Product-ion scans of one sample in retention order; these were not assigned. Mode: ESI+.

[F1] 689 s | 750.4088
709.3790 999
226.9483 508
747.8447 491
711.3759 488
710.3817 459
746.8461 280
712.3896 216
362.9235 177
748.8569 170
430.9117 130
158.9643 106
748.6380 97
159.9660 90
615.9385 84

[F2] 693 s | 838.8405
226.9512 999
634.8657 312
566.8863 292
430.9111 248
702.8666 236
362.9245 204
770.8455 132
227.9555 116
294.9391 106
766.6625 102
498.9032 98
495.5677 92
297.2126 90
836.6183 90

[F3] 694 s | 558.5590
558.5594 999
226.9501 235
352.8938 217
218.9215 183
258.1602 168
555.3436 150
555.3825 105
526.3198 101
420.8808 92
217.9228 87
158.9647 83
258.9443 81
493.0019 81
357.1574 80

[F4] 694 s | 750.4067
709.3799 999
711.3840 493
710.3840 381
746.8517 273
226.9510 220
747.8487 187
158.9661 93
430.9082 93
378.8961 88
748.8583 88
562.4438 78
257.1188 73
494.5764 73
478.5306 70

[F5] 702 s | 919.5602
919.5552 999
226.9496 193
578.2855 101
604.2690 92
535.2664 90
563.2653 90
622.2702 87
506.2669 85
518.2242 77
477.2655 70
579.2886 66
901.5411 65
549.2468 57
609.2658 56

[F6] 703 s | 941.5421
941.5308 999
226.9501 673
495.5613 224
634.8771 194
498.8948 190
585.2383 186
362.9210 161
499.2122 153
882.5616 142
494.5707 138
558.2230 136
644.2413 130
227.9520 128
515.2540 128

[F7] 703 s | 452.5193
452.5191 999
216.9273 78
414.9989 73
180.8748 67
340.3497 64
395.0052 64
450.3559 64
184.8906 59
413.2638 49

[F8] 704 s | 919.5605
919.5571 999
578.2898 97
536.2450 90
604.2694 71
563.2643 69
622.2766 65
518.2337 56
519.2730 52
506.2678 52
579.2988 51
535.2580 50
591.2575 47
478.2695 46
564.2673 45

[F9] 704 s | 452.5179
452.5208 999
450.7448 95
226.2388 79
319.0662 79
88.0693 77
182.8827 74
385.1652 74
244.2868 72
450.2971 70
450.5336 70
187.0363 67
347.1731 67
189.9945 65
300.9022 65

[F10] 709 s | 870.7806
226.9491 999
566.8782 299
868.5538 212
158.9662 176
227.9555 157
242.9266 144
867.5597 134
430.9129 125
692.9143 123
97.0725 115
838.8467 112
867.6121 112
362.9340 110
260.1135 108

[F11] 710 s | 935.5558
226.9506 999
935.5591 690
627.2551 428
430.9136 420
320.8642 370
498.9021 347
543.2022 340
158.9643 320
558.2260 297
504.2542 289
580.2659 285
566.8852 278
571.2430 262
702.8716 262

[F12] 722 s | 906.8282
226.9533 999
634.8661 319
770.8564 262
634.8968 230
158.9625 225
702.8680 220
430.9134 218
494.5613 204
362.9337 193
903.5583 193
904.5657 172
498.8964 149
342.2155 133
715.7744 133

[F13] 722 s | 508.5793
508.5824 999
506.5659 120
158.9689 72
166.9642 66
275.1040 66
372.1664 66
256.3020 65
471.0991 65
378.9007 63
449.3575 63

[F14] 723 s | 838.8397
226.9496 999
566.8904 388
158.9629 204
702.8583 200
362.9256 188
634.8634 172
430.9134 151
498.9012 148
836.5856 108
494.5677 107
838.8385 102
431.2448 83
227.9524 80
386.9270 72

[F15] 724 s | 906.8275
226.9510 999
702.8694 454
362.9299 270
634.8798 237
430.9141 218
158.9652 180
466.5464 169
566.8862 158
499.8980 156
903.6475 144
904.5461 135
294.9431 125
770.8514 122
498.8992 120

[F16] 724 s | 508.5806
508.5802 999
256.2675 94
272.2949 89
253.9944 87
441.2842 82
483.1745 79
488.4388 77
271.3203 75
226.9525 73
371.1490 73
474.8067 73
268.0225 70
426.4307 68
471.2917 68

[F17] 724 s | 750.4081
709.3817 999
711.3825 460
710.3825 451
712.3808 164

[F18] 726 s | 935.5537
935.5538 999
503.2430 442
504.2496 195
693.2902 195
607.2532 152
226.9509 137
694.2929 78
608.2595 72
430.9112 62
634.8801 60
158.9653 52
520.2475 50
566.8825 48
579.2687 46

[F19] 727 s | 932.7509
503.2439 999
504.2472 378
607.2563 363
693.2925 352
694.2963 236
226.9514 175
520.2447 172
534.2679 108
505.2529 91
932.7585 87
430.9059 85
831.5405 83
903.5366 78
547.2330 74

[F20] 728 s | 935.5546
503.2423 999
935.5537 938
693.2900 584
504.2471 532
607.2542 349
608.2573 213
694.2949 204
226.9507 159
606.2830 159
579.2591 102
534.2277 73
505.2506 70
634.8721 67
649.2974 65

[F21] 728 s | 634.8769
226.9509 999
362.9254 739
430.9101 594
158.9629 571
498.8976 256
497.2856 163
294.9279 152
363.9325 136
620.6844 127
282.3229 122
631.6179 122
430.9664 118
500.9169 118
632.4969 118

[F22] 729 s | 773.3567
773.3522 999
226.9510 679
498.9011 506
430.9108 437
473.0729 402
474.0808 260
566.8855 251
417.0101 246
362.9257 229
634.8734 222
158.9669 220
147.1162 192
703.5942 159
228.9554 154

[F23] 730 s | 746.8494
709.3785 999
710.3828 292
711.3785 137
746.8444 33

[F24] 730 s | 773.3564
773.3536 999
226.9495 450
702.5995 315
430.9130 310
473.0773 261
498.8963 227
362.9248 224
566.8813 199
417.0128 166
634.8721 162
158.9629 137
703.5961 125
702.8607 92
360.9500 88

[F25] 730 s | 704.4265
226.9502 999
704.4198 652
430.9097 570
345.1603 509
702.5979 343
289.0969 286
362.9239 222
251.1163 209
290.1012 173
401.2188 143
498.8947 141
158.9646 138
361.1392 122
417.1921 116

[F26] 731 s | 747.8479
709.3773 999
710.3815 484
711.3776 297
693.3453 51
712.3815 51

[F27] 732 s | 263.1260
261.1273 999
263.1234 772
261.0281 104
195.9708 92
149.9494 86
177.0265 76
242.8719 72
261.2307 72

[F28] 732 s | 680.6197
677.4448 999
664.4512 787
662.6057 622
678.4474 561
226.9452 554
466.4004 534
158.9665 520
280.2636 506
677.4097 445
472.9092 417
467.5488 376
607.4191 370
262.2493 342
398.3525 342

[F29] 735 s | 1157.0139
494.5620 999
495.5679 466
1157.0016 122
226.9503 101
362.9227 79
496.5671 72
430.9019 58
1043.7583 54
498.8984 51
616.1684 47
651.8658 45
685.4427 45
500.8964 42
566.8744 41

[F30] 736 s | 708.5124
708.5120 999
663.4511 709
495.2648 479
664.4545 406
496.2673 320
551.3279 248
607.3887 179
439.2038 163
552.3269 130
705.4222 98
665.4646 90
666.4600 70
440.2047 65
608.3928 59

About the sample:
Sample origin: Cyanobacteria
Acquired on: maXis
Preparation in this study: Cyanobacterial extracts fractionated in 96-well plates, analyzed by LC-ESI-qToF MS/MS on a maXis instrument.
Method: LC-ESI-qToF MS/MS, maXis
Data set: Cyanobacteria
MassIVE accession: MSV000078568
